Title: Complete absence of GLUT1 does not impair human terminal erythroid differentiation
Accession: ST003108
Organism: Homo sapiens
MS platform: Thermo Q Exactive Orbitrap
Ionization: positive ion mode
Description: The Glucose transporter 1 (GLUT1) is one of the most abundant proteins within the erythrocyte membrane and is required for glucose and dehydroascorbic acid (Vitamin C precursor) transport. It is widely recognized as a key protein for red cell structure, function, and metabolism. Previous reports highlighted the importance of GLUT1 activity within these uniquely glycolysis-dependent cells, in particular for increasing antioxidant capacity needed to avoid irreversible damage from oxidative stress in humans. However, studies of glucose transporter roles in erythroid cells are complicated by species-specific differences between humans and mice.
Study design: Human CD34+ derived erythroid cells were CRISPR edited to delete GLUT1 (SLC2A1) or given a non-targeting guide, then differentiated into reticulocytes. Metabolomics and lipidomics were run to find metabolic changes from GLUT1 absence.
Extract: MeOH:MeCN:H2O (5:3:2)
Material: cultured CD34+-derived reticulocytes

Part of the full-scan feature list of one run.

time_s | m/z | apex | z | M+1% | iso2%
112 | 212.1643 | 2.8e5 | - | - | -
112 | 111.5223 | 2.8e5 | - | - | -
112 | 213.1484 | 2.3e5 | - | - | -
112 | 146.0600 | 2.1e5 | - | - | -
112 | 118.0654 | 2.1e5 | - | - | -
112 | 522.3550 | 2.1e5 | 1 | 27 | -
112 | 113.0171 | 1.8e5 | - | - | -
112 | 145.1223 | 1.8e5 | - | - | -
112 | 107.0707 | 1.4e5 | - | - | -
112 | 137.0961 | 1.4e5 | - | - | -
112 | 177.1273 | 1.3e5 | - | - | -
112 | 466.3289 | 1.2e5 | 1 | 31 | -
112 | 166.0862 | 1.2e5 | - | - | -
112 | 252.1568 | 1.1e5 | - | - | -
112 | 67.0551 | 1.0e5 | - | - | -
112 | 207.0174 | 1.0e5 | - | - | -
112 | 496.3393 | 8.9e4 | 1 | 31 | -
112 | 267.1567 | 8.8e4 | - | - | -
112 | 181.0143 | 8.6e4 | - | - | -
112 | 89.0604 | 8.4e4 | - | - | -
112 | 230.1749 | 8.4e4 | - | - | -
112 | 217.1071 | 7.7e4 | - | - | -
112 | 182.9618 | 6.9e4 | - | - | -
112 | 239.0887 | 6.0e4 | - | - | -
112 | 178.9906 | 6.0e4 | - | - | -
112 | 382.2711 | 5.3e4 | - | - | -
112 | 279.1583 | 5.0e4 | - | - | -
112 | 223.1329 | 4.9e4 | - | - | -
112 | 138.9953 | 4.7e4 | - | - | -
112 | 100.9573 | 4.7e4 | - | - | -
112 | 313.2368 | 4.5e4 | - | - | -
112 | 215.9834 | 4.5e4 | - | - | -
112 | 207.1379 | 4.4e4 | - | - | -
112 | 108.0232 | 4.3e4 | - | - | -
112 | 135.9256 | 3.3e4 | - | - | -
112 | 70.9922 | 3.0e4 | - | - | -
112 | 181.9881 | 2.9e4 | - | - | -
112 | 194.1178 | 2.5e4 | - | - | -
112 | 159.1168 | 2.3e4 | - | - | -
112 | 124.9565 | 2.2e4 | - | - | -
112 | 325.1994 | 1.8e4 | - | - | -
112 | 90.0920 | 1.8e4 | - | - | -
112 | 131.5336 | 1.9e5 | - | - | -
112 | 367.2088 | 1.7e5 | 1 | 21 | -
112 | 255.1125 | 1.6e5 | - | - | -
112 | 263.0120 | 1.4e5 | - | - | -
112 | 327.2160 | 1.0e5 | - | - | -
112 | 112.5200 | 1.0e5 | - | - | -
112 | 180.0654 | 1.0e5 | - | - | -
112 | 249.1303 | 7.4e4 | - | - | -
112 | 239.1633 | 5.5e4 | - | - | -
112 | 265.1409 | 4.9e4 | - | - | -
112 | 544.3374 | 4.6e4 | - | - | -
112 | 177.0910 | 4.0e4 | - | - | -
112 | 178.9493 | 3.9e4 | - | - | -
112 | 307.1513 | 3.7e4 | - | - | -
112 | 221.1535 | 3.7e4 | - | - | -
112 | 217.9792 | 2.2e4 | - | - | -
112 | 92.0070 | 2.2e4 | - | - | -
112 | 293.1350 | 1.8e4 | - | - | -
113 | 207.1590 | 2.4e5 | - | - | -
113 | 167.1067 | 1.7e5 | - | - | -
113 | 207.0988 | 1.3e5 | - | - | -
113 | 229.1411 | 1.2e5 | - | - | -
113 | 196.0967 | 1.1e5 | - | - | -
113 | 132.5313 | 7.2e4 | - | - | -
113 | 528.1793 | 6.5e4 | - | - | -
113 | 480.3446 | 6.1e4 | - | - | -
113 | 80.9486 | 5.9e4 | - | - | -
113 | 167.9863 | 5.1e4 | - | - | -
113 | 353.1163 | 4.7e4 | - | - | -
113 | 112.5183 | 4.6e4 | - | - | -
113 | 275.1959 | 3.3e4 | - | - | -
113 | 137.9641 | 2.5e4 | - | - | -
113 | 82.9456 | 2.1e4 | - | - | -
113 | 135.0029 | 2.0e4 | - | - | -
113 | 183.0780 | 1.9e5 | - | - | -
113 | 197.1172 | 1.1e5 | - | - | -
113 | 217.0809 | 8.1e4 | - | - | -
113 | 153.1273 | 7.5e4 | - | - | -
113 | 237.1095 | 7.2e4 | - | - | -
113 | 149.0597 | 6.4e4 | - | - | -
113 | 270.0631 | 5.2e4 | - | - | -
113 | 163.9905 | 3.1e4 | - | - | -
113 | 233.1535 | 3.1e4 | - | - | -
114 | 149.0961 | 2.8e5 | - | - | -
114 | 238.1775 | 1.6e5 | - | - | -
114 | 323.1847 | 1.1e5 | - | - | -
114 | 225.1120 | 8.5e4 | - | - | -
114 | 181.1586 | 8.3e4 | - | - | -
114 | 179.1066 | 6.6e4 | - | - | -
114 | 502.2922 | 6.6e4 | - | - | -
114 | 107.0495 | 3.6e4 | - | - | -
114 | 257.0756 | 3.4e4 | - | - | -
114 | 445.1195 | 1.8e4 | - | - | -
114 | 155.1066 | 2.0e5 | - | - | -
114 | 198.1851 | 1.7e5 | - | - | -
114 | 139.1117 | 1.6e5 | - | - | -
114 | 183.1379 | 1.6e5 | - | - | -
114 | 223.9882 | 1.5e5 | - | - | -
114 | 165.1274 | 8.9e4 | - | - | -
114 | 157.1223 | 8.2e4 | - | - | -
114 | 318.3000 | 8.1e4 | - | - | -
114 | 147.1168 | 7.4e4 | - | - | -
114 | 163.1480 | 7.2e4 | - | - | -
114 | 231.2510 | 6.5e4 | - | - | -
114 | 173.1172 | 5.9e4 | - | - | -
114 | 195.1143 | 5.8e4 | - | - | -
114 | 241.1798 | 4.7e4 | - | - | -
114 | 241.1433 | 4.4e4 | - | - | -
114 | 127.0939 | 3.5e4 | - | - | -
114 | 141.1273 | 3.1e4 | - | - | -
114 | 111.1172 | 2.5e4 | - | - | -
114 | 312.2165 | 2.4e4 | - | - | -
114 | 208.1695 | 1.6e5 | - | - | -
114 | 180.1745 | 1.4e5 | - | - | -
114 | 145.1042 | 1.2e5 | - | - | -
114 | 290.2685 | 1.0e5 | - | - | -
114 | 209.1535 | 9.8e4 | - | - | -
114 | 227.1641 | 8.9e4 | - | - | -
114 | 207.1239 | 8.3e4 | - | - | -
114 | 367.2689 | 5.4e4 | - | - | -
114 | 152.0164 | 4.9e4 | - | - | -
114 | 329.2697 | 4.8e4 | - | - | -
114 | 223.1691 | 4.8e4 | - | - | -
114 | 400.7638 | 4.6e4 | - | - | -
114 | 102.0374 | 4.3e4 | - | - | -
114 | 344.2887 | 3.3e4 | - | - | -
114 | 81.0455 | 3.2e4 | - | - | -
114 | 526.3134 | 3.2e4 | - | - | -
114 | 97.0766 | 3.0e4 | - | - | -
114 | 191.1429 | 2.7e4 | - | - | -
114 | 478.3288 | 2.7e4 | - | - | -
114 | 385.3461 | 2.6e4 | - | - | -
114 | 357.2455 | 2.4e4 | - | - | -
114 | 142.1106 | 1.9e4 | - | - | -
114 | 353.2983 | 1.9e4 | - | - | -
114 | 177.1637 | 1.9e4 | - | - | -
114 | 97.1018 | 1.9e4 | - | - | -
115 | 387.2738 | 2.1e5 | 1 | 18 | -
115 | 151.1118 | 1.9e5 | - | - | -
115 | 405.2844 | 1.4e5 | 1 | 24 | -
115 | 163.1149 | 7.9e4 | - | - | -
115 | 230.1392 | 5.6e4 | - | - | -
115 | 287.1389 | 5.3e4 | - | - | -
115 | 369.2633 | 5.1e4 | - | - | -
115 | 263.1634 | 2.9e4 | - | - | -
115 | 625.3531 | 1.7e4 | - | - | -
115 | 464.3369 | 1.1e5 | 1 | 35 | -
116 | 288.2895 | 1.8e5 | - | - | -
116 | 326.2324 | 4.2e4 | - | - | -
116 | 304.2844 | 3.2e4 | - | - | -
116 | 341.2505 | 2.1e4 | - | - | -
116 | 325.1636 | 2.1e4 | - | - | -
116 | 353.2796 | 8.4e4 | - | - | -
116 | 215.1641 | 7.5e4 | - | - | -
116 | 227.2003 | 6.5e4 | - | - | -
116 | 848.4350 | 6.5e4 | - | - | -
116 | 375.2618 | 5.3e4 | - | - | -
116 | 249.1847 | 5.2e4 | - | - | -
116 | 137.0597 | 2.8e4 | - | - | -
116 | 140.0889 | 2.3e4 | - | - | -
116 | 205.0170 | 2.0e4 | - | - | -
116 | 197.1535 | 9.9e4 | - | - | -
116 | 179.1429 | 8.5e4 | - | - | -
116 | 230.2113 | 6.5e4 | - | - | -
116 | 258.2061 | 5.7e4 | - | - | -
116 | 161.1324 | 5.6e4 | - | - | -
116 | 624.3498 | 4.5e4 | - | - | -
116 | 330.2272 | 3.5e4 | - | - | -
116 | 136.0757 | 3.0e4 | - | - | -
116 | 195.1743 | 1.6e4 | - | - | -
117 | 214.1799 | 2.6e5 | 1 | 14 | -
117 | 236.1618 | 9.1e4 | - | - | -
117 | 676.5459 | 5.6e4 | - | - | -
117 | 191.1037 | 5.6e4 | - | - | -
117 | 363.2135 | 5.1e4 | - | - | -
117 | 237.1847 | 5.1e4 | - | - | -
117 | 352.2246 | 5.0e4 | - | - | -
117 | 187.1303 | 4.8e4 | - | - | -
117 | 351.1774 | 4.2e4 | - | - | -
117 | 370.2947 | 4.2e4 | - | - | -
117 | 255.1952 | 4.0e4 | - | - | -
117 | 836.6004 | 3.9e4 | 1 | 60 | -
117 | 258.1698 | 3.4e4 | - | - | -
117 | 263.1251 | 3.1e4 | - | - | -
117 | 530.3237 | 3.0e4 | - | - | -
117 | 375.1558 | 3.0e4 | - | - | -
117 | 286.2010 | 2.9e4 | - | - | -
117 | 123.0442 | 1.9e4 | - | - | -
117 | 329.7713 | 1.8e4 | - | - | -
117 | 243.1589 | 1.6e4 | - | - | -
117 | 344.2064 | 1.1e5 | - | - | -
117 | 259.1688 | 9.4e4 | - | - | -
117 | 209.1172 | 8.1e4 | - | - | -
117 | 139.0389 | 7.5e4 | - | - | -
117 | 181.0493 | 6.8e4 | - | - | -
117 | 144.1382 | 6.4e4 | - | - | -
117 | 133.1012 | 5.9e4 | - | - | -
117 | 199.0599 | 4.3e4 | - | - | -
117 | 395.2422 | 4.0e4 | - | - | -
117 | 339.1799 | 3.8e4 | - | - | -
117 | 532.3373 | 3.7e4 | - | - | -
117 | 435.2348 | 3.7e4 | - | - | -
117 | 357.3011 | 2.9e4 | - | - | -
117 | 207.1016 | 2.8e4 | - | - | -
117 | 345.1440 | 2.3e4 | - | - | -
117 | 255.1223 | 2.2e4 | - | - | -
117 | 935.6425 | 1.5e4 | - | - | -
118 | 302.3049 | 2.7e5 | 1 | 18 | -
118 | 157.0495 | 9.2e4 | - | - | -
118 | 267.0963 | 8.9e4 | - | - | -
118 | 277.2158 | 6.6e4 | - | - | -
118 | 235.1304 | 6.2e4 | - | - | -
118 | 205.1222 | 5.0e4 | - | - | -
118 | 185.1175 | 4.1e4 | - | - | -
118 | 225.1846 | 3.1e4 | - | - | -
118 | 230.1749 | 2.8e4 | - | - | -
118 | 340.2476 | 2.4e4 | - | - | -
118 | 411.2370 | 2.3e4 | - | - | -
118 | 327.2708 | 1.7e4 | - | - | -
118 | 88.1127 | 1.7e4 | - | - | -
118 | 239.2003 | 1.6e4 | - | - | -
118 | 341.1750 | 1.9e5 | - | - | -
118 | 281.0507 | 1.6e5 | - | - | -
118 | 277.1278 | 1.6e5 | - | - | -
118 | 107.0495 | 1.5e5 | - | - | -
118 | 343.7871 | 1.4e5 | - | - | -
118 | 405.2841 | 1.2e5 | - | - | -
118 | 203.0912 | 1.1e5 | - | - | -
118 | 299.0613 | 1.1e5 | - | - | -
118 | 322.1855 | 9.8e4 | - | - | -
118 | 253.1067 | 9.3e4 | - | - | -
118 | 322.0772 | 8.9e4 | - | - | -
118 | 225.1484 | 8.6e4 | - | - | -
118 | 342.2775 | 8.1e4 | 2 | 48 | -
118 | 387.2734 | 7.8e4 | - | - | -
118 | 429.2479 | 7.4e4 | - | - | -
118 | 451.2295 | 6.9e4 | - | - | -
118 | 339.0538 | 4.2e4 | - | - | -
118 | 215.1098 | 4.1e4 | - | - | -
118 | 151.0753 | 3.4e4 | - | - | -
118 | 367.3355 | 3.3e4 | - | - | -
118 | 352.2907 | 2.3e4 | - | - | -
119 | 422.3257 | 8.8e4 | - | - | -
119 | 356.2931 | 2.1e4 | - | - | -
119 | 357.8026 | 1.6e4 | - | - | -
119 | 372.3103 | 1.5e5 | - | - | -
119 | 151.1480 | 9.4e4 | - | - | -
119 | 237.1461 | 7.4e4 | - | - | -
119 | 233.1145 | 5.4e4 | - | - | -
119 | 316.3206 | 4.6e4 | - | - | -
119 | 155.1429 | 2.7e4 | - | - | -
119 | 103.0758 | 2.4e4 | - | - | -
119 | 169.1585 | 2.3e4 | - | - | -
119 | 241.2159 | 1.8e4 | - | - | -
119 | 279.1942 | 1.4e4 | - | - | -
119 | 378.2399 | 1.4e5 | - | - | -
119 | 272.2579 | 9.9e4 | - | - | -
119 | 261.1093 | 4.9e4 | - | - | -
119 | 297.1489 | 4.0e4 | - | - | -
119 | 272.2216 | 3.7e4 | - | - | -
119 | 163.0752 | 3.4e4 | - | - | -
119 | 397.3231 | 3.1e4 | - | - | -
119 | 684.1631 | 3.0e4 | - | - | -
119 | 269.2106 | 2.7e4 | - | - | -
119 | 229.1797 | 2.5e4 | - | - | -
119 | 165.1637 | 2.1e4 | - | - | -
119 | 310.1724 | 1.8e4 | - | - | -
119 | 251.2002 | 1.7e4 | - | - | -
119 | 335.1824 | 1.6e4 | - | - | -
120 | 211.1691 | 2.7e5 | 1 | 12 | -
120 | 193.1586 | 2.5e5 | 1 | 13 | -
120 | 398.3260 | 2.1e5 | - | - | -
120 | 69.0707 | 2.0e5 | - | - | -
120 | 175.1480 | 1.6e5 | - | - | -
120 | 373.2732 | 1.3e5 | - | - | -
120 | 191.1276 | 1.2e5 | - | - | -
120 | 388.2451 | 1.1e5 | - | - | -
120 | 426.3209 | 9.0e4 | - | - | -
120 | 355.2625 | 8.0e4 | - | - | -
120 | 80.0502 | 7.3e4 | - | - | -
120 | 194.0811 | 4.8e4 | - | - | -
120 | 407.2034 | 4.4e4 | - | - | -
120 | 385.2215 | 4.3e4 | - | - | -
120 | 73.0292 | 3.8e4 | - | - | -
120 | 239.1276 | 2.5e4 | - | - | -
120 | 97.1017 | 1.6e4 | - | - | -
120 | 299.3053 | 2.1e5 | - | - | -
120 | 327.3364 | 8.0e4 | - | - | -
120 | 446.3252 | 6.9e4 | - | - | -
120 | 347.3052 | 6.2e4 | - | - | -
121 | 264.0898 | 2.1e5 | - | - | -
121 | 193.1222 | 1.4e5 | - | - | -
121 | 675.5426 | 1.3e5 | - | - | -
121 | 225.0426 | 1.2e5 | - | - | -
121 | 381.3105 | 1.1e5 | 1 | 23 | -
121 | 263.0558 | 1.0e5 | - | - | -
121 | 115.1120 | 9.0e4 | - | - | -
121 | 231.1742 | 8.8e4 | - | - | -
121 | 386.3258 | 8.1e4 | - | - | -
121 | 119.0494 | 7.7e4 | - | - | -
121 | 313.3207 | 6.0e4 | - | - | -
121 | 636.4223 | 5.1e4 | - | - | -
121 | 474.3571 | 5.1e4 | - | - | -
121 | 195.1015 | 5.1e4 | - | - | -
121 | 177.0908 | 5.1e4 | - | - | -
121 | 191.0014 | 5.0e4 | - | - | -
121 | 614.1805 | 4.7e4 | - | - | -
121 | 208.0314 | 3.8e4 | - | - | -
121 | 91.0548 | 3.4e4 | - | - | -
121 | 815.6915 | 3.0e4 | - | - | -
121 | 311.2209 | 2.8e4 | - | - | -
121 | 339.3364 | 2.6e4 | - | - | -
121 | 669.1786 | 2.1e4 | - | - | -
121 | 330.3361 | 2.2e5 | - | - | -
121 | 275.1636 | 2.0e5 | 1 | 14 | -
121 | 327.1797 | 1.5e5 | 1 | 20 | -
121 | 279.0929 | 1.4e5 | - | - | -
121 | 403.2926 | 1.3e5 | - | - | -
121 | 253.1794 | 1.3e5 | - | - | -
121 | 269.1743 | 1.1e5 | - | - | -
121 | 271.1898 | 1.1e5 | - | - | -
121 | 351.3364 | 1.0e5 | - | - | -
121 | 349.1616 | 8.9e4 | - | - | -
121 | 387.1795 | 8.6e4 | - | - | -
121 | 322.2371 | 8.2e4 | - | - | -
121 | 298.3464 | 6.1e4 | - | - | -
121 | 291.1565 | 5.5e4 | - | - | -
121 | 409.1615 | 4.8e4 | - | - | -
121 | 238.1198 | 3.3e4 | - | - | -
121 | 717.5888 | 3.3e4 | - | - | -
121 | 135.0804 | 3.2e4 | - | - | -
121 | 195.1741 | 3.0e4 | - | - | -
121 | 351.2141 | 2.8e4 | - | - | -
121 | 934.6391 | 2.7e4 | - | - | -
121 | 730.5382 | 2.6e4 | - | - | -
121 | 702.2123 | 2.4e4 | - | - | -
121 | 739.5102 | 2.2e4 | - | - | -
121 | 313.2367 | 2.4e5 | - | - | -
121 | 705.5814 | 2.4e5 | - | - | -
121 | 221.1169 | 1.6e5 | - | - | -
121 | 109.0651 | 1.5e5 | - | - | -
121 | 312.2164 | 1.2e5 | - | - | -
121 | 124.9999 | 1.2e5 | - | - | -
121 | 165.0545 | 1.0e5 | - | - | -
121 | 151.1116 | 9.4e4 | - | - | -
121 | 729.5893 | 8.9e4 | 1 | 46 | -
121 | 361.3207 | 8.3e4 | 1 | 26 | -
121 | 283.1898 | 6.7e4 | - | - | -
121 | 149.0960 | 5.7e4 | - | - | -
121 | 123.0442 | 5.0e4 | - | - | -
121 | 412.3415 | 5.0e4 | - | - | -
121 | 337.1615 | 4.9e4 | - | - | -
121 | 177.1636 | 4.8e4 | - | - | -
121 | 318.2057 | 4.2e4 | - | - | -
121 | 282.2787 | 3.5e4 | - | - | -
121 | 350.2318 | 3.2e4 | - | - | -
121 | 166.0626 | 3.2e4 | - | - | -
121 | 371.3628 | 3.1e4 | - | - | -
121 | 157.1222 | 2.1e4 | - | - | -
122 | 815.4899 | 2.2e5 | - | - | -
122 | 219.1749 | 1.4e5 | - | - | -
122 | 149.0596 | 1.3e5 | - | - | -
122 | 289.1430 | 8.2e4 | - | - | -
122 | 205.1220 | 8.1e4 | - | - | -
122 | 119.0704 | 7.4e4 | - | - | -
122 | 159.0803 | 6.7e4 | - | - | -
122 | 246.6055 | 5.8e4 | - | - | -
122 | 595.0129 | 5.5e4 | - | - | -
122 | 571.0336 | 4.1e4 | - | - | -
122 | 121.0649 | 3.3e4 | - | - | -
122 | 309.1691 | 2.7e5 | 1 | 18 | -
122 | 423.2344 | 4.8e4 | - | - | -
122 | 573.0310 | 4.7e4 | - | - | -
122 | 192.1379 | 3.3e4 | - | - | -
122 | 83.0499 | 3.2e4 | - | - | -
122 | 402.3574 | 2.6e5 | 1 | 35 | -
122 | 395.2423 | 2.2e5 | 1 | 27 | -
122 | 417.2240 | 1.3e5 | - | - | -
122 | 314.3413 | 7.0e4 | - | - | -
122 | 476.3728 | 5.8e4 | - | - | -
122 | 418.2793 | 3.9e4 | - | - | -
122 | 85.0284 | 3.5e4 | - | - | -
122 | 240.1955 | 3.0e4 | - | - | -
122 | 677.5543 | 1.9e4 | - | - | -
123 | 813.6825 | 2.3e5 | 1 | 43 | -
123 | 247.1301 | 1.8e5 | - | - | -
123 | 349.1406 | 1.8e5 | 1 | 24 | -
123 | 317.1719 | 1.7e5 | - | - | -
123 | 265.1794 | 1.6e5 | 1 | 17 | -
123 | 281.1743 | 1.4e5 | - | - | -
123 | 788.6149 | 1.2e5 | 1 | 58 | -
123 | 643.3441 | 9.8e4 | - | - | -
123 | 327.0076 | 7.7e4 | - | - | -
123 | 329.0046 | 7.7e4 | - | - | -
123 | 787.6667 | 6.9e4 | 1 | 46 | -
123 | 780.5875 | 6.0e4 | - | - | -
123 | 751.5442 | 5.7e4 | - | - | -
123 | 235.1691 | 5.1e4 | - | - | -
